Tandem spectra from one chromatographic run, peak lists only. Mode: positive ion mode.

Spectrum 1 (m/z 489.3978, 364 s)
[489.3917,100]|[489.3979,83]|[328.2515,45]|[327.2488,33]|[327.2565,33]|
[327.2642,17]|[328.2643,17]|[328.2720,17]|[327.2361,11]|[88.1151,5]

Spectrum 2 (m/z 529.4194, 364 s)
[529.4141,100]|[529.4238,59]|[59.0646,18]|[59.0700,9]|[59.0581,4]|
[312.7897,4]|[327.2667,4]|[358.0341,4]|[485.8848,4]|[490.8493,4]|
[506.2344,4]|[512.4747,4]

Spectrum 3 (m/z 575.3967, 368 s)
[575.4031,100]|[575.3964,85]|[573.6151,12]|[59.0676,6]|[59.0579,3]|
[479.1992,3]|[490.8333,3]

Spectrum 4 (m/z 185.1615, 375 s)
[185.1597,100]|[185.1654,100]|[84.0812,51]|[93.0537,33]|[58.0707,16]|
[84.0009,16]|[107.0695,16]|[124.9858,16]|[170.1040,16]|[172.8366,16]

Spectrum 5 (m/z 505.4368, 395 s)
[505.4297,100]|[505.4392,70]|[447.3751,52]|[447.3811,52]|[165.0901,29]|
[447.3931,26]|[165.0829,23]|[59.0643,19]|[429.3635,19]|[496.8929,13]

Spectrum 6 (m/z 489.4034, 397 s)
[489.4044,100]|[489.4107,53]|[59.0645,9]|[59.0590,6]|[87.8658,3]|
[243.1532,3]|[328.2490,3]|[335.2357,3]|[487.7211,3]

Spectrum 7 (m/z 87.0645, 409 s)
[59.0546,100]|[59.0492,32]|[59.0590,32]|[59.0655,32]|[69.0487,32]|
[70.0277,32]|[70.0668,32]

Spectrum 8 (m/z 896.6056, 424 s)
[896.6042,100]|[896.6169,83]|[874.6269,11]|[184.0673,5]|[720.3288,5]|
[740.4554,5]|[774.6907,5]|[774.7654,5]|[790.7629,5]|[817.5261,5]|
[834.7364,5]|[834.8221,5]

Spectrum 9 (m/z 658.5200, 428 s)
[658.5207,100]|[658.5135,90]|[497.3923,47]|[497.3734,38]|[497.3860,23]|
[497.3671,19]|[497.4080,14]|[641.5042,14]|[497.3545,9]|[641.4720,9]

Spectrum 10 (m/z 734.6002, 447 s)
[676.5397,100]|[676.5507,60]|[734.5936,44]|[676.5213,41]|[676.5580,34]|
[676.5654,30]|[734.6089,26]|[675.5441,7]

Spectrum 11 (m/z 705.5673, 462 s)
[705.5582,100]|[705.5732,61]|[705.5657,57]|[184.0689,9]|[543.4751,5]|
[571.3804,5]|[590.1306,5]

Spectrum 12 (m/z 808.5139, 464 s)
[808.5134,100]|[808.5054,96]|[781.5518,14]|[723.5210,9]|[746.5149,9]

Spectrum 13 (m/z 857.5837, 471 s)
[857.5866,100]|[857.5948,100]|[857.5742,83]|[184.0731,11]

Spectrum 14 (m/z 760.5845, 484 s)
[760.5821,100]|[760.5743,78]|[571.5465,76]|[571.5566,65]|[760.5899,62]|
[571.5330,44]|[743.5569,44]|[571.5397,32]|[743.5646,32]|[743.5377,27]|
[571.5262,22]

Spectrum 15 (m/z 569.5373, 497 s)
[569.5312,100]|[569.5414,80]|[511.3365,5]|[133.0834,3]

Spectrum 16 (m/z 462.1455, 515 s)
[462.1490,100]|[445.1173,86]|[462.1399,72]|[445.1083,55]|[445.1262,45]|
[445.1352,41]|[429.0928,36]|[429.0869,32]|[341.0116,23]|[429.1074,18]|
[429.0723,14]|[445.0934,9]

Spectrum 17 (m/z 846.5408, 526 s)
[846.5432,100]|[828.5316,12]|[833.5864,12]|[833.6068,12]|[829.4225,8]|
[788.6077,8]

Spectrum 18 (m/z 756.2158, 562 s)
[184.0695,100]|[476.3185,32]|[703.5823,32]|[712.5264,32]|[728.3325,32]|
[730.5916,32]|[731.5772,32]|[732.5367,32]|[748.0248,32]

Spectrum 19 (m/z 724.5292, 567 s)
[724.5288,100]|[583.4952,25]|[583.5054,18]|[583.4781,7]|[583.5294,7]|
[175.0880,2]|[281.2767,2]

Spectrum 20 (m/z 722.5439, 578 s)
[722.5350,100]|[722.5425,63]|[705.5757,31]|[705.6057,25]|[705.5682,19]|
[705.5532,12]|[309.1826,6]

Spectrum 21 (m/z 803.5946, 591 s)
[803.5881,100]|[775.5955,30]|[776.6071,30]|[797.5875,20]|[413.2758,10]

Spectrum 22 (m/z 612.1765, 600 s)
[612.1805,100]|[595.5466,9]|[595.4949,8]

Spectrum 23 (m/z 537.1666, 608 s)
[537.1605,100]|[537.1703,73]|[520.1223,15]|[282.0520,8]|[504.1104,8]|
[520.1481,8]|[520.1545,8]|[281.0421,5]|[282.0449,5]

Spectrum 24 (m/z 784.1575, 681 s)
[184.0750,100]

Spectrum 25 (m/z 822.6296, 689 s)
[822.6366,100]|[822.6245,95]|[184.0751,4]|[413.8302,4]|[454.2431,4]|
[544.3231,4]|[610.2001,4]|[675.6385,4]|[740.5518,4]|[764.5704,4]|
[782.5878,4]

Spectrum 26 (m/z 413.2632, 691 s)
[413.2611,100]|[319.1919,19]|[320.1948,15]|[59.0537,4]

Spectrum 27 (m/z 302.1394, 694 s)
[302.1353,100]|[267.1906,18]|[285.1814,18]|[113.0547,9]|[116.0747,9]|
[158.1579,9]|[173.1530,9]|[213.9792,9]|[217.0927,9]|[225.1136,9]|
[235.7553,9]|[240.0002,9]|[241.9874,9]|[242.1369,9]|[242.9819,9]|
[245.1318,9]

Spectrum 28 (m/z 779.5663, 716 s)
[779.5659,100]|[779.5738,78]|[721.5723,38]|[721.5875,22]|[721.5989,22]|
[638.5576,11]|[745.5690,11]

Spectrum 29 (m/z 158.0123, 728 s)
[158.0115,100]|[98.9726,75]|[98.9783,57]|[98.9628,18]|[98.9853,15]|
[97.9954,12]|[126.9678,3]|[54.9892,3]

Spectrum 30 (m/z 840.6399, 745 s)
[840.6400,100]|[840.6481,90]|[840.6318,90]|[796.6089,23]|[796.5929,9]|
[71.0732,5]

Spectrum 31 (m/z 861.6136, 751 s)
[861.6106,100]|[861.6230,57]|[89.1204,5]

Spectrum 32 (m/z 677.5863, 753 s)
[677.5837,100]|[59.0611,10]|[59.0763,5]|[257.1717,5]

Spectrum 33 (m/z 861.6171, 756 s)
[861.6200,100]|[861.6117,94]|[810.5825,18]|[681.2158,6]

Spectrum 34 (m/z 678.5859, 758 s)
[678.5900,100]|[678.5826,96]|[59.0643,16]|[59.0697,16]|[59.0589,10]

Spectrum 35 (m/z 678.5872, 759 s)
[678.5894,100]|[678.5968,67]|[678.5821,46]|[59.0654,14]

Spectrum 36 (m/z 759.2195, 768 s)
[759.6198,100]|[759.6314,76]|[759.6509,70]|[759.2148,65]|[759.6080,47]|
[759.2031,28]|[759.2459,28]|[759.5925,24]|[759.1953,23]|[759.2537,23]|
[759.5496,23]|[759.2265,19]|[759.5769,19]|[759.1797,14]

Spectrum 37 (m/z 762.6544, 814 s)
[762.6486,100]|[762.6642,62]|[184.0730,4]|[674.9512,4]|[104.1122,2]

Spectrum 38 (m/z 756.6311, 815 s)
[756.6357,100]|[738.6102,26]|[738.6295,19]|[594.5739,15]|[738.5948,15]|
[576.5835,12]

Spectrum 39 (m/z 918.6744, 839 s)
[918.6686,100]|[918.6858,52]|[836.6628,14]

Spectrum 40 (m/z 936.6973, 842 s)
[936.6941,100]|[878.7031,92]|[878.6948,85]|[878.6864,77]

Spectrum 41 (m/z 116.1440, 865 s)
[116.1441,100]|[74.0980,14]|[72.0820,1]

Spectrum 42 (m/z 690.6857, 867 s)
[690.6820,100]|[59.0622,13]|[59.0688,9]

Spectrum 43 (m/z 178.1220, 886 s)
[178.1180,100]|[178.1218,86]|[178.1255,76]|[119.0522,14]|[117.9633,9]|
[119.0476,9]|[58.0685,5]|[117.9924,5]|[119.0677,5]|[120.9871,5]

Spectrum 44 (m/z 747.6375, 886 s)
[747.6385,100]|[747.6308,96]|[59.0654,6]|[659.5933,6]

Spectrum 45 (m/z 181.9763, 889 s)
[181.9800,100]|[139.9687,45]|[163.9650,41]|[163.9705,30]|[181.9724,30]|
[139.9754,18]|[121.9542,15]|[121.9589,15]|[139.9620,11]|[140.9986,7]|
[164.9979,7]

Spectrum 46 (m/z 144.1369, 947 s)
[144.1378,100]|[60.0457,33]|[102.0921,17]|[102.0949,17]|[59.0611,11]|
[60.0512,11]|[85.1078,11]|[102.1235,11]|[57.0801,5]

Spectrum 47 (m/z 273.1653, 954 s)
[273.1650,100]|[215.0006,20]|[214.9944,10]|[57.0695,5]|[59.0622,5]

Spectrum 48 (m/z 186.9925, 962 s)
[186.9946,100]|[169.9642,70]|[186.9888,70]|[88.0223,30]|[127.9524,30]|
[145.1000,30]|[104.9907,20]|[145.0932,20]

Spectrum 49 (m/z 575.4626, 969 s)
[575.4612,100]|[575.4680,90]|[575.4544,71]|[59.0624,29]|[493.2501,29]

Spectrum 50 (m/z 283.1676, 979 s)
[133.0834,100]|[89.0618,67]|[149.0234,67]|[179.0206,67]

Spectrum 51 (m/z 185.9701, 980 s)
[185.9699,100]|[143.9651,35]|[167.9676,35]|[143.9617,30]|[167.9603,20]|
[125.9511,15]|[85.0817,10]

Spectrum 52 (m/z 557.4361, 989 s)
[557.4376,100]|[557.4442,85]|[548.9073,15]

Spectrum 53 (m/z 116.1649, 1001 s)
[74.0992,100]|[72.0832,5]

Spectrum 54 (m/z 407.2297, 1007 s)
[407.2281,100]|[59.0621,13]|[179.0318,13]|[244.9541,9]|[291.0224,9]

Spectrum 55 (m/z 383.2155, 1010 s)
[301.1361,100]|[301.1410,100]|[383.2130,26]|[301.2097,16]|[325.1872,16]

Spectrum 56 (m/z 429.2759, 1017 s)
[429.2738,100]|[429.2797,88]|[59.0632,30]|[59.0686,30]

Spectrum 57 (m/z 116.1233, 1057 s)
[74.0982,100]|[72.0822,5]

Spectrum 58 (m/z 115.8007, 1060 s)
[74.0981,100]|[72.0833,5]

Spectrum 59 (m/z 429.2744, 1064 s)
[429.2764,100]|[59.0676,22]|[371.1666,22]

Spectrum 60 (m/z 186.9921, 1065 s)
[169.9659,100]|[186.9887,83]|[169.9622,75]|[186.9945,75]|[127.9555,41]|
[145.0964,33]|[104.9891,25]|[104.9935,25]|[145.0913,25]|[105.0239,16]

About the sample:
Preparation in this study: Plasma lipid extraction; UPLC (ACQUITY H-Class) coupled to TripleTOF 5600 mass spectrometer.
Run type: pooled QC
Project: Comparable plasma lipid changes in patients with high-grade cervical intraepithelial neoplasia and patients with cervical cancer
